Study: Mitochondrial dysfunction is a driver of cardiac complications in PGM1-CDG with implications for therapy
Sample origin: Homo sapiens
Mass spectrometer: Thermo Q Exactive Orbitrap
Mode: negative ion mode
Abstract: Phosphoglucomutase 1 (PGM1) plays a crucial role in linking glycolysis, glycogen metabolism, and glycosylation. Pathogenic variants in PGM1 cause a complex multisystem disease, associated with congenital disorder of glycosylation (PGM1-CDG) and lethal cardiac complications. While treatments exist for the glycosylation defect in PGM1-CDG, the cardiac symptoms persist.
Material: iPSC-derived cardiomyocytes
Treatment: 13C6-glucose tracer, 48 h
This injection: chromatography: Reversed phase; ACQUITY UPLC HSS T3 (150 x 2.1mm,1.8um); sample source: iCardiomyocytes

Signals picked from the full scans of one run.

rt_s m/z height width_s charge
1254 319.212 2.4e6 12 1
1255 142.124 5.7e6 5 -
1255 499.412 5.8e5 18 1
1257 212.075 1.4e7 7 -
1258 242.140 2.1e6 20 1
1258 142.124 7.6e6 3 1
1258 244.939 5.6e5 31 -
1259 175.061 7.5e5 116 -
1261 159.106 7.3e5 6 -
1261 142.124 8.2e6 10 -
1261 186.114 4.7e6 24 1
1264 141.017 1.2e7 7 -
1265 147.030 9.2e5 20 -
1266 212.075 1.3e7 4 -
1266 200.859 5.5e5 31 -
1267 333.091 5.9e5 13 1
1268 212.075 1.2e7 2 -
1269 130.944 1.0e7 4 -
1269 184.098 4.2e6 18 1
1269 119.035 4.2e6 11 -
1270 141.017 1.2e7 5 -
1270 116.929 7.8e6 5 -
1273 212.075 1.3e7 8 -
1274 116.929 8.0e6 4 -
1275 119.035 5.2e6 192 -
1281 464.105 1.3e6 68 -
1282 212.075 1.3e7 9 -
1283 157.087 9.5e6 5 -
1284 287.242 5.4e5 33 -
1286 286.238 3.3e6 31 -
1286 128.108 8.2e5 19 -
1287 212.166 1.4e6 29 1
1289 157.087 1.6e7 6 1
1289 212.075 1.4e7 5 -
1289 113.097 3.8e6 20 1
1289 143.071 2.5e6 20 1
1289 326.197 6.9e5 24 1
1289 239.090 5.4e5 17 -
1291 116.929 8.7e6 11 -
1291 207.012 9.1e5 13 -
1292 147.030 5.5e5 5 -
1294 212.075 1.4e7 3 -
1294 116.929 9.0e6 2 -
1294 201.113 6.8e5 21 -
1295 244.155 1.4e7 16 1
1297 147.030 5.8e5 5 -
1298 130.944 1.4e7 35 -
1298 214.108 9.4e5 44 -
1299 130.087 5.6e5 94 -
1300 147.030 7.0e5 5 -
1301 210.150 1.6e7 22 1
1301 212.075 1.5e7 24 -
1301 116.929 1.0e7 10 -
1303 252.124 5.4e5 27 -
1305 216.124 1.8e6 15 1
1305 173.082 4.7e6 16 -
1306 271.155 9.6e5 21 1
1307 286.166 1.8e6 24 1
1307 184.098 9.8e6 14 1
1307 147.030 6.4e5 7 -
1313 130.944 1.6e7 26 -
1313 116.929 1.1e7 7 -
1313 147.030 6.8e5 3 -
1313 99.009 5.3e5 31 -
1314 156.103 1.3e7 6 -
1314 171.103 5.3e6 20 1
1314 128.108 3.3e6 16 -
1314 200.129 2.6e6 34 1
1316 294.132 9.2e5 14 1
1316 192.139 7.6e5 21 -
1316 240.070 7.5e5 12 -
1316 256.119 5.7e5 70 -
1316 198.114 2.1e6 40 1
1316 114.092 8.8e5 31 -
1316 168.103 6.5e5 30 -
1316 422.203 5.0e5 16 -
1318 441.297 2.0e6 13 1
1318 219.143 8.2e5 172 -
1320 352.157 9.4e5 87 -
1320 274.166 2.4e6 24 1
1320 264.137 9.0e5 20 1
1320 388.270 7.9e5 20 -
1321 317.207 9.9e5 21 1
1321 316.176 7.4e5 26 1
1321 147.030 6.6e5 8 -
1323 218.140 7.4e6 32 -
1323 573.116 2.9e6 13 1
1324 209.118 7.2e5 14 -
1326 212.075 1.5e7 8 -
1326 116.929 1.1e7 9 -
1326 147.030 7.8e5 5 -
1327 158.119 7.0e6 177 -
1327 342.228 2.0e6 18 1
1327 282.207 7.4e5 41 1
1328 212.075 1.5e7 3 -
1328 223.145 1.5e6 23 1
1331 130.944 1.5e7 7 -
1331 212.075 1.4e7 3 -
1331 240.124 3.4e6 28 1
1332 147.030 7.3e5 6 -
1334 325.249 1.3e6 23 -
1334 147.030 6.5e5 4 -
1334 212.165 3.3e6 20 -
1334 174.114 2.8e6 16 1
1334 258.171 8.8e5 22 -
1334 100.077 6.5e5 32 -
1335 256.155 1.2e6 54 -
1335 185.082 2.3e6 16 1
1335 232.155 8.0e5 21 -
1335 199.098 6.5e5 32 -
1336 272.186 1.4e7 18 1
1336 154.124 6.1e5 20 -
1336 286.238 5.1e6 24 1
1336 268.119 2.2e6 17 -
1338 314.233 5.6e5 17 -
1338 196.061 7.6e5 12 -
1339 130.944 1.4e7 8 -
1339 513.428 8.2e5 13 -
1340 154.087 3.5e6 18 -
1341 529.423 5.7e5 28 -
1343 353.280 7.3e5 16 -
1343 226.108 5.3e5 39 -
1343 142.087 2.3e6 24 1
1343 168.989 1.4e6 12 -
1344 218.140 7.2e6 130 -
1344 307.112 3.3e6 13 -
1344 227.176 2.1e6 31 -
1344 231.171 1.1e6 20 -
1345 201.124 1.4e6 17 1
1345 212.979 6.8e5 12 -
1349 308.115 5.5e5 13 -
1350 274.129 5.7e5 24 -
1351 130.944 1.6e7 10 -
1351 125.061 2.7e6 43 -
1351 147.020 7.7e5 394 -
1351 147.030 6.9e5 20 -
1352 237.161 1.0e6 16 1
1354 314.269 1.0e6 15 1
1354 130.944 1.5e7 6 -
1355 254.085 8.9e5 18 -
1356 213.124 1.0e6 13 -
1358 274.202 2.2e6 31 1
1361 256.119 1.0e6 14 1
1363 209.166 1.4e7 20 1
1364 242.176 5.9e5 22 -
1365 270.243 7.4e6 20 1
1365 260.150 7.1e6 13 -
1365 131.035 1.7e6 14 -
1365 185.130 1.9e6 16 -
1367 229.164 1.4e6 21 -
1367 261.153 9.9e5 13 -
1367 224.166 7.6e5 19 -
1367 302.197 6.2e5 31 -
1367 278.176 5.1e5 18 -
1368 284.186 3.3e6 14 1
1369 141.092 1.2e7 16 -
1370 284.223 7.3e6 17 1
1371 159.103 1.7e7 66 -
1371 228.160 1.0e7 21 -
1371 209.130 5.8e5 19 -
1372 183.103 2.6e6 13 1
1373 278.116 9.3e5 11 1
1373 330.155 5.9e5 13 -
1373 99.009 4.9e5 48 -
1374 214.145 1.2e7 13 1
1374 242.140 7.5e6 17 1
1374 258.134 2.8e6 17 1
1374 113.061 1.2e6 17 -
1374 164.108 9.5e5 14 -
1375 141.092 1.7e7 6 1
1375 210.077 2.1e6 13 1
1375 356.207 1.4e6 15 1
1375 115.076 1.2e6 28 -
1375 302.160 1.5e6 16 1
1377 153.056 9.7e5 15 -
1378 230.176 6.0e5 24 -
1378 73.030 2.2e6 5 -
1379 343.259 1.6e6 15 1
1379 373.083 8.9e5 8 1
1380 351.101 3.6e6 10 1
1380 365.117 1.6e6 14 -
1380 229.134 1.5e6 12 1
1380 703.211 6.4e5 6 1
1380 451.027 6.4e5 7 -
1380 285.254 5.9e5 30 -
1381 156.139 8.8e5 15 -
1381 147.030 8.3e5 29 -
1381 212.123 6.9e5 12 -
1381 288.145 5.0e5 14 -
1382 130.944 1.6e7 24 -
1382 422.302 5.2e5 14 -
1383 287.197 7.4e5 22 -
1383 212.075 1.6e7 58 -
1383 170.119 3.7e6 26 1
1383 455.276 3.1e6 9 1
1383 441.261 5.3e5 10 -
1384 425.265 7.4e6 10 1
1384 294.132 4.7e6 11 1
1384 441.297 1.5e6 13 1
1384 447.248 7.0e5 6 -
